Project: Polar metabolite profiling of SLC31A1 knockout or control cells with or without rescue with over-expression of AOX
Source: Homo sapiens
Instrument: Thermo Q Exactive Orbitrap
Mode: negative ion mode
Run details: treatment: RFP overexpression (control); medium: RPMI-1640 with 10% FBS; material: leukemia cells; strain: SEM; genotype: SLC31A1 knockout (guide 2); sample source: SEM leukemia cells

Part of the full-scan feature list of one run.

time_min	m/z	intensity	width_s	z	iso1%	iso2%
18.04	228.917	1.6e5	7	-	-	-
18.04	600.818	1.1e5	6	-	-	-
18.04	483.874	9.9e4	9	-	-	-
18.04	315.902	8.6e4	4	-	-	-
18.04	73.727	7.4e4	9	-	-	-
18.07	138.020	1.2e6	18	-	-	-
18.07	171.961	7.6e5	31	-	-	-
18.07	168.962	2.0e5	35	-	-	-
18.07	767.753	2.0e5	7	-	-	-
18.07	898.211	1.7e5	6	-	-	-
18.07	123.004	1.0e5	19	-	-	-
18.07	98.025	1.0e5	6	-	-	-
18.07	412.887	9.8e4	15	-	-	-
18.07	469.852	8.8e4	6	-	-	-
18.07	228.014	7.1e4	8	-	-	-
18.09	231.943	1.0e5	6	-	-	-
18.09	188.931	2.0e5	7	-	-	-
18.09	601.806	7.9e4	4	-	-	-
18.12	81.991	1.3e5	10	-	-	-
18.12	315.902	1.0e5	4	-	-	-
18.12	285.990	7.5e4	6	-	-	-
18.14	103.028	9.5e4	22	-	-	-
18.14	286.974	7.5e4	6	-	-	-
18.17	772.748	1.4e5	9	-	-	-
18.17	808.064	1.4e5	9	-	-	-
18.17	266.929	1.3e5	40	-	-	-
18.17	200.958	1.1e5	21	-	-	-
18.19	640.783	2.2e5	10	-	-	-
18.19	621.788	7.1e4	4	-	-	-
18.21	746.748	2.5e5	9	-	-	-
18.21	127.004	2.3e5	6	-	-	-
18.21	832.716	2.0e5	7	-	-	-
18.21	779.736	1.7e5	9	-	-	-
18.21	905.696	1.2e5	10	-	-	-
18.21	830.053	1.0e5	6	-	-	-
18.21	885.700	9.1e4	9	-	-	-
18.21	843.388	9.0e4	7	-	-	-
18.21	180.958	8.0e4	6	-	-	-
18.23	620.787	2.5e5	9	-	-	-
18.23	693.767	2.2e5	8	-	-	-
18.24	408.856	8.7e5	10	1	11	-
18.24	375.869	7.1e5	11	1	9	-
18.24	562.801	5.6e5	12	-	-	-
18.24	840.707	4.6e5	10	-	-	-
18.24	726.752	3.1e5	7	-	-	-
18.24	673.771	2.9e5	9	-	-	-
18.24	946.672	2.4e5	12	-	-	-
18.24	799.731	1.7e5	9	-	-	-
18.24	668.766	1.7e5	11	-	-	-
18.24	587.799	1.3e5	10	-	-	-
18.24	852.717	1.2e5	9	-	-	-
18.24	356.375	1.2e5	7	-	-	-
18.24	188.931	1.0e5	9	-	-	-
18.24	924.683	7.9e4	6	-	-	-
18.26	409.358	8.7e4	13	-	-	-
18.26	355.873	8.8e5	11	1	10	-
18.26	522.806	8.0e5	13	1	8	-
18.26	628.774	7.1e5	9	1	12	7
18.26	734.739	4.3e5	9	-	-	-
18.26	567.802	1.9e5	9	-	-	-
18.26	461.838	1.4e5	12	-	-	-
18.26	325.925	1.3e5	12	-	-	-
18.26	701.753	1.2e5	7	-	-	-
18.26	774.733	8.5e4	9	-	-	-
18.26	938.679	7.1e4	6	-	-	-
18.28	456.835	1.5e6	12	1	6	-
18.28	648.770	1.4e5	8	1	40	-
18.29	681.757	1.7e5	7	-	-	-
18.29	162.967	1.5e5	9	-	-	-
18.29	762.725	1.4e5	6	-	-	-
18.29	962.645	1.3e5	6	-	-	-
18.29	754.737	1.1e5	6	-	-	-
18.29	469.825	1.0e5	5	-	-	-
18.29	595.786	9.1e4	6	-	-	-
18.29	500.825	9.1e4	8	-	-	-
18.29	112.988	7.7e4	6	-	-	-
18.29	848.693	7.3e4	6	-	-	-
18.31	383.857	2.6e5	7	1	26	-
18.31	326.909	1.8e5	16	-	-	-
18.31	392.882	1.5e5	10	-	-	-
18.31	432.874	1.3e5	10	-	-	-
18.31	636.761	1.3e5	7	1	25	-
18.31	689.744	1.3e5	5	-	-	-
18.31	415.859	1.0e5	13	-	-	-
18.31	603.773	9.6e4	6	-	-	-
18.31	498.846	7.9e4	11	-	-	-
18.31	72.970	7.1e5	6	-	-	-
18.31	286.917	3.4e5	15	-	-	-
18.31	363.861	2.9e5	12	1	32	-
18.31	856.681	2.6e5	7	-	-	-
18.31	750.715	2.3e5	11	-	-	-
18.31	309.894	1.9e5	15	-	-	-
18.31	742.723	1.2e5	6	-	-	-
18.31	575.790	1.1e5	6	-	-	-
18.31	656.756	1.0e5	6	1	61	-
18.31	709.740	9.2e4	8	-	-	-
18.31	540.779	8.9e4	12	-	-	-
18.31	717.727	8.3e4	9	-	-	-
18.31	293.899	7.4e4	15	-	-	-
18.33	257.982	6.3e5	3	-	-	-
18.33	306.986	3.8e5	3	1	15	-
18.33	312.876	2.9e5	15	-	-	-
18.33	578.775	2.8e5	11	-	-	-
18.33	364.992	1.1e5	3	-	-	-
18.33	583.776	7.2e4	8	-	-	-
18.34	644.748	4.3e5	9	-	-	-
18.34	127.004	2.5e5	18	-	-	-
18.34	872.654	1.9e5	9	-	-	-
18.34	311.881	1.7e5	15	-	-	-
18.34	978.619	9.5e4	9	-	-	-
18.34	705.718	9.3e4	8	-	-	-
18.34	697.732	9.2e4	7	-	-	-
18.34	684.742	7.9e4	11	-	-	-
18.34	516.798	7.6e4	10	-	-	-
18.34	477.811	7.4e4	8	-	-	-
18.36	472.809	7.4e5	12	1	6	14
18.36	538.780	4.7e5	14	-	-	-
18.36	284.899	3.9e5	15	-	-	-
18.36	424.830	2.5e5	14	1	23	-
18.36	285.933	2.0e5	17	-	-	-
18.36	206.912	6.2e5	26	-	-	-
18.36	180.932	3.7e5	23	-	-	-
18.36	434.814	2.0e5	15	-	-	-
18.36	766.689	1.8e5	12	-	-	-
18.36	888.628	1.2e5	15	-	-	-
18.36	391.842	1.2e5	14	-	-	-
18.36	246.910	1.1e5	18	-	-	-
18.36	645.749	9.4e4	6	-	-	-
18.36	661.721	8.3e4	7	-	-	-
18.36	556.754	8.2e4	22	-	-	-
18.36	700.716	7.7e4	12	-	-	-
18.36	672.731	7.1e4	9	-	-	-
18.36	733.701	7.1e4	8	-	-	-
18.38	652.735	9.0e4	9	1	57	-
18.39	660.721	2.7e5	11	-	-	-
18.39	184.930	1.9e5	26	-	-	-
18.39	371.848	1.6e5	11	-	-	-
18.39	206.918	1.0e5	24	-	-	-
18.39	599.750	8.9e4	8	-	-	-
18.39	619.749	8.6e4	8	1	51	-
18.39	493.785	8.5e4	9	-	-	-
18.39	327.855	7.6e4	22	-	-	-
18.41	432.817	1.4e6	18	1	7	-
18.41	594.748	1.8e5	23	-	-	-
18.41	485.798	8.6e4	8	1	34	-
18.41	488.783	4.6e5	20	-	-	-
18.41	554.756	4.0e5	17	1	7	-
18.41	328.850	3.8e5	20	-	-	-
18.41	220.945	3.5e5	17	-	-	-
18.41	269.901	2.4e5	16	-	-	-
18.41	180.952	2.1e5	27	-	-	-
18.41	384.817	1.9e5	20	-	-	-
18.41	450.788	1.8e5	19	-	-	-
18.41	676.697	1.7e5	22	-	-	-
18.41	342.884	1.5e5	18	-	-	-
18.41	782.662	1.5e5	26	-	-	-
18.41	285.875	1.4e5	18	-	-	-
18.41	203.930	1.3e5	26	-	-	-
18.41	610.724	1.2e5	21	-	-	-
18.41	219.961	1.2e5	23	-	-	-
18.41	490.781	1.1e5	18	-	-	-
18.41	272.901	1.1e5	14	-	-	-
18.41	112.988	1.0e5	6	-	-	-
18.41	325.868	1.0e5	18	-	-	-
18.41	206.929	9.0e4	24	-	-	-
18.41	400.791	8.8e4	17	-	-	-
18.41	532.772	8.6e4	14	-	-	-
18.41	261.883	8.4e4	20	-	-	-
18.41	431.833	7.5e4	11	-	-	-
18.41	236.919	7.3e4	17	-	-	-
18.43	257.982	9.7e4	5	-	-	-
18.44	448.790	8.3e5	20	-	-	-
18.44	382.819	8.1e5	19	1	5	-
18.44	194.908	5.5e5	20	-	-	-
18.44	262.878	5.2e5	18	-	-	-
18.44	205.917	1.9e5	27	-	-	-
18.44	302.891	1.6e5	21	-	-	-
18.44	440.804	1.5e5	24	-	-	-
18.44	288.896	1.5e5	12	-	-	-
18.44	156.952	1.3e5	27	-	-	-
18.44	379.835	1.2e5	13	-	-	-
18.44	97.984	1.2e5	26	-	-	-
18.44	300.873	7.8e4	21	-	-	-
18.46	344.824	2.2e5	18	-	-	-
18.46	504.756	2.2e5	19	-	-	-
18.46	222.886	7.1e5	20	-	-	-
18.46	161.958	4.2e5	26	-	-	-
18.46	140.940	3.2e5	29	-	-	-
18.46	570.730	2.1e5	20	-	-	-
18.46	141.974	1.3e5	24	-	-	-
18.46	798.636	1.2e5	20	-	-	-
18.46	166.937	9.1e4	21	-	-	-
18.46	626.697	7.5e4	12	-	-	-
18.49	72.970	1.3e6	23	-	-	-
18.49	342.826	1.0e6	18	-	-	-
18.49	198.906	6.7e5	20	-	-	-
18.49	398.793	2.8e5	17	-	-	-
18.49	119.002	2.2e5	24	-	-	-
18.49	278.852	2.0e5	17	-	-	-
18.49	238.860	1.9e5	16	-	-	-
18.49	200.942	1.4e5	30	-	-	-
18.49	586.704	1.3e5	15	-	-	-
18.49	466.762	1.1e5	15	-	-	-
18.49	74.968	1.0e5	24	-	-	-
18.49	520.730	9.1e4	14	-	-	-
18.49	920.575	8.5e4	18	-	-	-
18.49	301.907	8.4e4	17	-	-	-
18.49	183.935	7.7e4	26	-	-	-
18.49	548.746	7.3e4	19	-	-	-
18.51	464.764	3.3e5	17	-	-	-
18.51	358.800	2.6e5	14	-	-	-
18.51	160.950	1.3e6	24	-	-	-
18.51	276.854	9.5e5	17	-	-	-
18.51	236.861	9.4e5	16	-	-	-
18.51	154.916	4.9e5	20	-	-	-
18.51	304.870	1.3e5	21	-	-	-
18.51	112.988	8.8e4	6	-	-	-
18.51	200.904	8.7e4	21	-	-	-
18.51	196.906	8.6e4	21	-	-	-
18.51	449.791	8.2e4	15	-	-	-
18.53	292.828	1.1e5	12	-	-	-
18.54	118.958	3.1e5	26	-	-	-
18.54	162.948	1.1e5	27	-	-	-
18.54	320.844	1.0e5	17	-	-	-
18.54	814.610	7.6e4	14	-	-	-
18.57	480.738	1.4e5	14	-	-	-
18.57	692.671	1.1e5	18	-	-	-
18.57	156.914	7.6e4	18	-	-	-
18.59	904.601	9.9e4	27	-	-	-
18.77	705.718	8.5e4	11	-	-	-
18.80	872.654	1.0e5	31	-	-	-
18.85	750.715	1.4e5	28	-	-	-
18.87	375.869	1.5e5	28	-	-	-
18.87	591.764	7.2e4	14	-	-	-
18.87	697.731	7.0e4	21	-	-	-
18.89	522.806	2.0e5	37	-	-	-
18.89	355.873	1.5e5	31	-	-	-
18.89	383.857	1.0e5	25	-	-	-
18.90	408.856	1.8e5	29	-	-	-
18.92	562.801	1.2e5	30	-	-	-
18.94	400.869	4.1e5	32	-	-	-
18.94	689.745	7.1e4	23	-	-	-
18.95	440.861	1.8e5	28	-	-	-
18.98	628.774	1.7e5	26	-	-	-
18.98	856.681	1.3e5	30	-	-	-
18.98	734.739	8.4e4	25	-	-	-
19.00	840.708	1.0e5	20	-	-	-
19.00	347.887	8.7e4	22	-	-	-
19.02	506.833	1.1e5	26	-	-	-
19.02	367.883	8.2e4	20	-	-	-
19.03	127.004	2.6e5	69	-	-	-
19.45	99.009	3.5e5	5	-	-	-
19.47	80.965	4.9e5	23	-	-	-
19.55	99.009	3.5e5	6	-	-	-
19.55	122.968	2.7e5	20	-	-	-
19.60	91.022	4.2e5	9	-	-	-
19.76	100.986	3.0e5	11	-	-	-
19.84	91.022	4.3e5	9	-	-	-
19.86	94.993	5.4e5	83	-	-	-
19.89	80.965	4.4e5	6	-	-	-
19.94	145.014	4.2e5	6	-	-	-
